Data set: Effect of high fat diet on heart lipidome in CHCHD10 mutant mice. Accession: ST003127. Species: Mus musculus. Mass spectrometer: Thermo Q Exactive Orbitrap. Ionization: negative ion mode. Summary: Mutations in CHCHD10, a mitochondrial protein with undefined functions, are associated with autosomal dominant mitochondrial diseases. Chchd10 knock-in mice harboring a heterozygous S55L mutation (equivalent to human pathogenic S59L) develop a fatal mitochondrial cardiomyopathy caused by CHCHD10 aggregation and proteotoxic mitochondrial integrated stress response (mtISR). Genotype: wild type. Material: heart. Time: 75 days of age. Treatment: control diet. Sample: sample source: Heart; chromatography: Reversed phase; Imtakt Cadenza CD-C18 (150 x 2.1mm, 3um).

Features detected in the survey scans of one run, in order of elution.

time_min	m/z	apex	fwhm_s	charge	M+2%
15.30	968.5628	7.3e4	12	-	-
15.30	1047.5101	6.4e4	8	-	-
15.30	967.6395	6.1e4	9	1	-
15.30	971.4950	5.9e4	8	-	-
15.30	946.5190	5.8e4	14	1	-
15.30	952.5139	5.6e4	5	-	-
15.30	1582.1049	5.4e4	7	1	-
15.30	341.0037	4.4e4	20	-	-
15.32	766.5378	3.2e5	13	1	20
15.32	910.5188	2.4e5	13	-	-
15.32	1030.5235	1.2e5	16	1	-
15.32	972.4924	7.5e4	15	1	-
15.34	816.5325	6.7e5	14	1	-
15.34	962.5353	5.4e5	14	1	47
15.34	858.5653	4.1e5	13	1	-
15.34	956.5180	2.5e5	14	1	68
15.34	820.5120	2.2e5	15	1	-
15.34	878.5312	1.9e5	14	1	-
15.34	978.5084	1.2e5	12	-	-
15.34	776.5240	1.1e5	14	1	-
15.34	886.5166	1.1e5	9	1	42
15.34	206.6425	9.1e4	12	-	-
15.34	1013.4938	8.5e4	14	1	-
15.34	981.5265	7.4e4	9	-	-
15.34	206.8929	6.6e4	12	-	-
15.34	941.5399	6.6e4	8	-	-
15.36	911.5364	3.8e5	13	1	61
15.36	974.4915	1.2e5	13	1	63
15.36	1024.5054	1.0e5	13	1	-
15.36	828.4971	9.5e4	5	-	-
15.36	953.5076	7.1e4	6	-	-
15.36	1166.9907	6.1e4	37	-	-
15.36	207.1433	5.1e4	9	-	-
15.36	888.5736	4.8e4	9	-	-
15.38	790.5392	2.6e5	16	-	-
15.38	1466.9716	1.6e5	115	-	-
15.38	972.6695	4.7e4	13	-	-
15.40	828.4809	2.2e5	14	-	-
15.40	995.5055	6.2e4	12	-	-
15.40	969.4922	5.5e4	14	-	-
